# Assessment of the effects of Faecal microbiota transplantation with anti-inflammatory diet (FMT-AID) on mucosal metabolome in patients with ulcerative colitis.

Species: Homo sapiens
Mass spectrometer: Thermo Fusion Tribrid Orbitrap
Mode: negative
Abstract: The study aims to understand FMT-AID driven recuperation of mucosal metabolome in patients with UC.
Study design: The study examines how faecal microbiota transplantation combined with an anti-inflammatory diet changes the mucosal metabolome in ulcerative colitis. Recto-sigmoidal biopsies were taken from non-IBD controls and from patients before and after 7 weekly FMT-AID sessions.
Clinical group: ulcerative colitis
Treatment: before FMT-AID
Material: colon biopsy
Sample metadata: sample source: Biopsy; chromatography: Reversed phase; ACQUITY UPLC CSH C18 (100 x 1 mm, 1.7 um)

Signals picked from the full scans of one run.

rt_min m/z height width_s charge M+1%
3.54 198.0408 6.7e3 21 - -
3.54 180.9125 6.3e3 28 - -
3.57 292.1404 7.6e4 25 1 14
3.57 346.0560 6.9e4 85 - -
3.57 353.8961 2.9e4 85 - -
3.57 304.0342 1.9e4 23 - -
3.57 219.9313 1.2e4 121 - -
3.57 154.9750 1.2e4 32 - -
3.57 237.0882 1.0e4 14 - -
3.57 114.9897 9.3e3 85 - -
3.57 437.8486 9.2e3 66 - -
3.57 419.9880 9.1e3 39 - -
3.57 184.8897 8.4e3 119 - -
3.57 283.0232 7.8e3 14 - -
3.57 309.8702 7.6e3 53 - -
3.57 372.9740 7.5e3 32 - -
3.57 168.0665 5.7e3 21 - -
3.60 342.0444 9.2e4 43 1 16
3.60 440.8891 1.2e4 46 - -
3.60 240.0515 1.2e4 35 - -
3.60 418.0299 1.1e4 35 - -
3.60 311.0985 9.1e3 7 - -
3.60 389.0687 7.4e3 37 - -
3.63 146.9232 2.7e4 12 - -
3.63 112.9990 2.2e4 62 - -
3.63 273.0730 1.4e4 16 - -
3.63 227.8944 1.1e4 98 - -
3.63 509.0930 9.4e3 35 - -
3.63 243.9471 8.9e3 48 - -
3.63 525.0462 8.0e3 34 - -
3.63 326.9037 7.8e3 39 - -
3.63 161.0818 7.7e3 91 - -
3.63 440.9615 7.7e3 34 - -
3.63 288.1204 7.0e3 16 - -
3.63 609.0757 6.6e3 14 - -
3.63 311.8337 6.3e3 12 - -
3.66 90.9940 4.9e4 39 - -
3.66 91.0058 4.0e4 12 - -
3.66 89.0151 1.6e4 21 - -
3.66 497.1140 1.4e4 12 - -
3.66 126.0195 1.2e4 345 - -
3.66 221.0820 8.8e3 208 - -
3.66 348.0434 7.6e3 21 - -
3.66 112.9724 7.3e3 37 - -
3.66 229.0120 6.6e3 21 - -
3.66 98.9642 5.4e3 16 - -
3.69 154.0145 1.9e4 366 - -
3.69 421.8836 9.1e3 60 - -
3.69 112.9877 7.5e3 12 - -
3.69 181.9951 6.3e3 14 - -
3.69 124.0072 5.9e3 30 - -
3.69 135.9019 5.7e3 25 - -
3.72 475.1319 1.6e4 12 - -
3.72 174.0020 1.2e4 46 - -
3.72 469.0883 9.2e3 28 - -
3.74 99.0086 7.3e4 20 - -
3.74 90.9945 3.4e4 18 - -
3.74 259.0438 3.2e4 12 - -
3.74 199.0976 9.6e3 140 - -
3.74 363.0350 8.8e3 30 - -
3.74 379.0504 7.0e3 43 - -
3.74 252.9164 6.1e3 18 - -
3.77 237.0915 6.3e4 16 - -
3.77 266.0898 6.1e4 9 - -
3.77 91.0130 4.8e4 25 - -
3.77 411.0122 3.1e4 9 - -
3.77 315.0836 1.8e4 7 - -
3.77 391.0163 1.6e4 37 - -
3.77 89.0335 1.5e4 44 - -
3.77 116.9425 8.3e3 18 - -
3.77 200.0565 8.0e3 50 - -
3.77 387.1148 6.8e3 11 - -
3.80 534.1705 6.3e4 7 - -
3.80 356.1214 4.7e4 9 - -
3.80 313.0924 3.0e4 9 - -
3.80 342.1057 2.1e4 9 - -
3.80 379.0567 2.1e4 55 - -
3.80 160.0615 9.6e3 18 - -
3.80 137.0355 9.4e3 11 - -
3.80 364.0569 7.6e3 7 - -
3.80 169.0869 7.1e3 16 - -
3.83 267.1204 3.0e4 16 - -
3.83 260.0237 2.7e4 39 - -
3.83 317.0992 2.0e4 9 - -
3.86 465.0191 4.0e4 25 - -
3.86 548.1040 3.3e4 9 - -
3.86 372.1067 2.9e4 57 - -
3.86 471.0360 2.5e4 25 - -
3.86 411.1888 2.2e4 25 - -
3.86 332.0989 1.4e4 46 - -
3.86 393.0198 1.2e4 21 - -
3.86 501.9656 1.1e4 28 - -
3.86 529.9661 6.5e3 18 - -
3.89 267.0647 7.1e4 12 - -
3.89 173.5396 4.8e4 14 - -
3.89 461.9787 3.4e4 18 - -
3.89 479.9836 3.0e4 21 - -
3.89 406.9914 1.9e4 21 - -
3.89 533.0066 1.6e4 28 - -
3.89 267.0595 1.5e4 12 - -
3.89 453.0757 1.5e4 23 - -
3.89 451.1207 1.4e4 20 - -
3.89 351.0350 1.3e4 14 - -
3.89 265.9153 1.3e4 12 - -
3.89 268.2397 1.2e4 12 - -
3.89 379.0874 8.8e3 20 - -
3.89 630.1320 8.5e3 7 - -
3.89 177.0768 7.6e3 30 - -
3.92 267.0828 8.5e4 11 1 12
3.92 267.0818 7.5e4 12 1 13
3.92 385.0095 7.0e4 12 - -
3.92 365.0506 7.0e4 16 1 12
3.92 267.0258 6.8e4 11 - -
3.92 313.0791 6.1e4 12 - -
3.92 135.0311 5.5e4 14 - -
3.92 625.1240 4.7e4 12 1 19
3.92 803.2360 4.2e4 9 - -
3.92 619.1071 3.9e4 9 - -
3.92 357.1054 3.4e4 14 - -
3.92 415.0043 2.5e4 18 - -
3.92 343.0897 2.3e4 14 - -
3.92 352.0513 2.3e4 18 - -
3.92 66.7682 2.3e4 14 - -
3.92 267.1132 1.2e4 7 - -
3.92 591.1097 1.1e4 7 - -
3.92 409.9807 1.1e4 16 - -
3.92 383.0426 9.9e3 20 - -
3.92 573.1285 9.9e3 7 - -
3.92 266.5942 9.6e3 7 - -
3.92 357.0433 8.8e3 7 - -
3.92 401.9674 7.9e3 16 - -
3.95 596.1711 8.8e4 7 1 22
3.95 572.1473 7.3e4 11 1 23
3.95 365.0410 6.9e4 16 1 15
3.95 399.1160 5.5e4 9 - -
3.95 318.0612 5.3e4 12 - -
3.95 366.9988 5.0e4 12 - -
3.95 325.0323 4.4e4 21 - -
3.95 611.1819 3.0e4 7 - -
3.95 588.0656 3.0e4 11 - -
3.95 586.1422 2.8e4 9 - -
3.95 818.2469 2.6e4 7 - -
3.95 90.9943 2.6e4 11 - -
3.95 387.0230 2.4e4 18 - -
3.95 302.1358 1.7e4 11 - -
3.95 687.0946 1.5e4 11 - -
3.95 565.1763 1.4e4 7 - -
3.95 381.0665 1.4e4 9 - -
3.95 327.0296 1.3e4 21 - -
3.95 66.7688 1.2e4 12 - -
3.95 410.0007 1.2e4 12 - -
3.95 634.1173 1.2e4 9 - -
3.95 387.0320 1.1e4 25 - -
3.95 150.0420 1.1e4 11 - -
3.95 458.0989 1.1e4 7 - -
3.95 331.0664 9.7e3 9 - -
3.95 618.1905 8.1e3 14 - -
3.95 326.0568 7.3e3 9 - -
3.98 627.0863 8.8e4 11 1 26
3.98 345.0802 4.0e4 14 - -
3.98 313.0395 3.9e4 12 2 22
3.98 91.0131 3.5e4 11 - -
3.98 412.0425 3.5e4 12 - -
3.98 267.0849 3.3e4 14 1 30
3.98 283.0820 3.0e4 14 - -
3.98 267.0286 2.8e4 7 - -
3.98 427.0070 2.5e4 18 - -
3.98 380.0522 2.1e4 18 1 32
3.98 400.0203 1.9e4 11 - -
3.98 380.0605 1.9e4 18 - -
3.98 404.0519 1.6e4 23 - -
3.98 336.0583 1.6e4 16 - -
3.98 640.1348 1.3e4 9 - -
3.98 480.0299 1.1e4 18 - -
3.98 693.1121 1.0e4 12 - -
3.98 416.9996 1.0e4 12 - -
3.98 649.0684 9.6e3 7 - -
4.01 235.0824 6.2e4 9 - -
4.01 173.5379 3.6e4 18 - -
4.01 418.0595 3.0e4 16 - -
4.01 199.0224 2.3e4 14 - -
4.01 87.0450 1.9e4 12 - -
4.01 369.5900 1.3e4 11 - -
4.01 355.2353 1.2e4 14 - -
4.01 214.9875 9.5e3 12 - -
4.01 275.9573 6.1e3 7 - -
4.04 163.0611 1.4e4 12 - -
4.04 740.1879 1.3e4 16 - -
4.04 194.0129 1.2e4 108 - -
4.04 454.1932 1.1e4 18 - -
4.04 286.0253 1.1e4 25 - -
4.04 444.1373 8.9e3 11 - -
4.04 221.0045 8.2e3 7 - -
4.04 228.1242 7.6e3 71 - -
4.04 158.8930 7.4e3 27 - -
4.07 207.0147 7.3e4 195 - -
4.07 91.0128 3.4e4 11 - -
4.07 173.0138 1.2e4 20 - -
4.07 291.0771 9.4e3 7 - -
4.07 173.0083 8.6e3 108 - -
4.07 496.2415 8.2e3 30 - -
4.07 160.0073 8.1e3 18 - -
4.07 173.0455 7.7e3 20 - -
4.07 424.0494 7.5e3 28 - -
4.07 607.0780 6.6e3 11 - -
4.10 207.0775 8.4e4 11 - -
4.10 90.9938 4.4e4 11 - -
4.10 190.0509 4.3e4 11 - -
4.10 497.1140 4.2e4 9 - -
4.10 164.9569 3.9e4 194 - -
4.10 373.1004 2.8e4 9 - -
4.10 486.2208 2.2e4 7 - -
4.10 372.9015 2.1e4 20 - -
4.10 218.0493 2.0e4 11 - -
4.10 343.0527 1.3e4 7 - -
4.10 303.0553 1.2e4 16 - -
4.10 359.8713 9.0e3 14 - -
4.10 172.0615 9.0e3 316 - -
4.10 291.8652 8.4e3 12 - -
4.10 289.0680 8.0e3 25 - -
4.10 248.9189 6.9e3 14 - -
4.10 181.9951 6.3e3 23 - -
4.10 229.1446 5.6e3 25 - -
4.13 275.0652 6.1e4 9 - -
4.13 475.1320 4.9e4 9 - -
4.13 300.1203 4.4e4 9 - -
4.13 251.0787 1.9e4 7 - -
4.13 337.0357 1.4e4 7 - -
4.13 202.0722 1.3e4 126 - -
4.13 375.8781 1.3e4 16 - -
4.13 208.9338 1.0e4 39 - -
4.13 446.9059 9.6e3 14 - -
4.13 410.0319 9.0e3 9 - -
4.13 241.8921 8.7e3 20 - -
4.13 196.0616 8.1e3 11 - -
4.13 387.1147 8.1e3 30 - -
4.13 286.9085 8.0e3 14 - -
4.13 219.9313 7.9e3 14 - -
4.13 123.9463 6.6e3 18 - -
4.13 322.0669 6.4e3 11 - -
4.13 240.9030 6.4e3 20 - -
4.13 135.9019 5.4e3 16 - -
4.16 315.0836 6.1e4 9 - -
4.16 146.9232 2.8e4 30 - -
4.16 332.0737 2.4e4 11 - -
4.16 305.0547 1.9e4 7 - -
4.16 558.3260 1.6e4 9 - -
4.16 137.0355 1.2e4 20 - -
4.16 320.0733 1.2e4 9 - -
4.16 328.9040 8.3e3 14 - -
4.16 262.9119 7.4e3 11 - -
4.16 403.8788 7.1e3 11 - -
4.16 283.9134 6.9e3 11 - -
4.16 160.0437 6.5e3 21 - -
4.16 356.8308 5.8e3 9 - -
4.19 231.0446 7.0e4 9 - -
4.19 587.1261 6.3e4 7 - -
4.19 396.0542 2.5e4 11 - -
4.19 303.0836 1.8e4 12 - -
4.19 185.0567 1.7e4 12 - -
4.19 257.0780 1.6e4 7 - -
4.19 175.0611 1.1e4 37 - -
4.19 299.0320 1.1e4 9 - -
4.19 384.0329 9.9e3 14 - -
4.19 489.5713 9.4e3 18 - -
4.19 248.9096 6.6e3 14 - -
4.22 571.1312 8.5e4 9 - -
4.22 301.0697 7.4e4 9 - -
4.22 265.0931 4.0e4 9 - -
4.22 303.0662 3.0e4 16 - -
4.22 616.0916 1.5e4 23 - -
4.22 156.8947 1.0e4 116 - -
4.22 107.0155 7.0e3 14 - -
4.25 181.0367 6.3e4 11 - -
4.25 147.0661 3.8e4 16 - -
4.25 188.0564 2.6e4 21 - -
4.25 360.0714 1.4e4 30 - -
4.25 394.0758 1.3e4 7 - -
4.25 328.0455 1.2e4 16 - -
4.25 467.0914 1.0e4 12 - -
4.25 465.5603 9.7e3 16 - -
4.25 366.0223 7.7e3 34 - -
4.25 103.9200 6.5e3 18 - -
4.25 90.9082 5.8e3 14 - -
4.25 385.8678 5.4e3 12 - -
4.28 185.0432 2.5e4 11 - -
4.28 433.1231 2.3e4 9 - -
4.28 331.1626 1.2e4 30 - -
4.28 376.0864 1.2e4 210 - -
4.28 270.1462 1.0e4 14 - -
4.28 216.0514 9.2e3 27 - -
4.28 438.5666 9.0e3 13 - -
4.28 112.0039 8.9e3 180 - -
4.28 348.0704 7.1e3 7 - -
4.28 211.0473 6.9e3 11 - -
4.28 174.9305 5.9e3 16 - -
4.31 91.0130 4.9e4 12 - -
4.31 279.0989 2.5e4 9 - -
4.31 170.0458 1.6e4 339 - -
4.31 89.0338 1.5e4 30 - -
4.31 192.0336 1.4e4 16 - -
4.31 418.1946 1.1e4 18 - -
4.31 187.0612 9.0e3 16 - -
4.31 460.2417 8.8e3 9 - -
4.34 355.1248 7.9e4 7 - -
4.34 372.1149 5.3e4 7 - -
4.34 345.0960 4.2e4 7 - -
4.34 217.1194 2.1e4 20 - -
4.34 299.0685 1.8e4 9 - -
4.34 309.1193 1.5e4 7 - -
4.34 316.1516 1.3e4 11 - -
4.34 244.1304 1.3e4 20 - -
4.34 173.0091 9.3e3 25 - -
4.34 168.0302 9.1e3 119 - -
4.34 98.9489 8.4e3 30 - -
4.34 138.9874 7.7e3 48 - -
4.37 245.1144 5.0e4 11 - -
4.37 312.0026 3.8e4 14 - -
4.37 337.0444 3.6e4 53 - -
4.37 404.9822 3.0e4 14 - -
4.37 205.0354 2.1e4 378 - -
4.37 376.9817 1.8e4 16 - -
4.37 246.9944 1.7e4 11 - -
4.37 318.0101 1.6e4 7 - -
4.37 497.9920 1.5e4 13 - -
4.37 436.0217 1.2e4 11 - -
4.37 351.0560 1.2e4 7 - -
4.37 483.0685 1.1e4 9 - -
4.37 278.0522 8.8e3 7 - -
4.37 491.9756 8.6e3 7 - -
4.37 484.9576 8.6e3 11 - -
4.37 225.0171 8.4e3 141 - -
4.37 238.9129 7.8e3 23 - -
4.37 188.8876 7.4e3 21 - -
4.40 474.0733 8.2e4 9 1 26
4.40 354.9998 6.9e4 14 1 14
4.40 362.0173 6.8e4 13 - -
4.40 300.0467 4.4e4 13 - -
4.40 428.0678 4.2e4 9 - -
4.40 249.0494 3.6e4 13 - -
4.40 430.0047 3.0e4 13 - -
4.40 310.0022 2.8e4 14 - -
4.40 422.9873 2.3e4 16 - -
4.40 368.0342 2.1e4 11 - -
4.40 126.0308 2.0e4 435 - -
4.40 263.9972 1.6e4 11 - -
4.40 445.1200 1.6e4 7 - -
4.40 431.0761 1.6e4 7 - -
4.40 358.9768 1.6e4 14 - -
4.40 542.0607 1.5e4 7 - -
4.40 147.0450 1.3e4 13 - -
4.40 351.0055 1.3e4 9 - -
4.40 313.9980 1.2e4 13 - -
4.40 265.0045 1.2e4 9 - -
4.40 472.9698 1.1e4 11 - -
4.40 423.9880 1.1e4 14 - -
4.40 352.9841 1.1e4 9 - -
4.40 124.0072 1.0e4 105 - -
4.40 300.1819 9.7e3 7 - -
4.40 114.0559 9.6e3 286 - -
4.40 156.0301 9.3e3 350 - -
4.40 197.0586 8.3e3 37 - -
4.40 213.1245 8.2e3 14 - -
4.40 402.1997 8.1e3 20 - -
4.40 198.0408 6.0e3 39 - -
4.43 160.9354 8.0e4 137 - -
4.43 437.5826 6.1e4 7 - -
4.43 399.1510 2.4e4 7 - -
4.43 128.9594 1.9e4 457 - -
4.43 426.0690 1.6e4 13 - -
4.43 304.1039 1.0e4 18 - -
4.43 173.0455 7.3e3 9 - -
4.46 445.5802 2.6e4 11 2 45
4.46 460.1076 1.3e4 50 - -
4.46 235.0725 1.2e4 9 - -
4.49 91.0058 5.6e4 9 - -
4.49 395.0071 4.8e4 7 - -
4.49 301.1520 1.3e4 16 - -
4.49 458.0778 8.2e3 20 - -
4.49 626.2434 8.1e3 11 - -
4.49 588.0754 7.0e3 25 - -
4.52 366.1309 2.7e4 7 - -
4.52 490.9821 2.2e4 7 - -
4.52 345.0437 1.3e4 52 - -
4.52 302.1182 1.2e4 14 - -
4.52 136.0403 1.2e4 450 - -
4.52 155.0349 1.1e4 400 - -
4.52 139.0399 8.9e3 66 - -
4.52 424.8184 8.3e3 14 - -
4.52 565.0481 6.1e3 21 - -
4.55 375.8781 1.7e4 171 - -
4.55 233.9470 1.4e4 66 - -
4.55 232.9446 9.3e3 180 - -
4.55 286.9084 8.9e3 82 - -
4.55 223.0461 8.7e3 61 - -
4.55 113.0606 8.2e3 149 - -
4.58 287.0887 7.6e4 9 - -
4.58 165.0418 4.5e4 22 - -
4.58 91.0011 3.5e4 7 - -
4.58 269.0603 3.3e4 9 - -
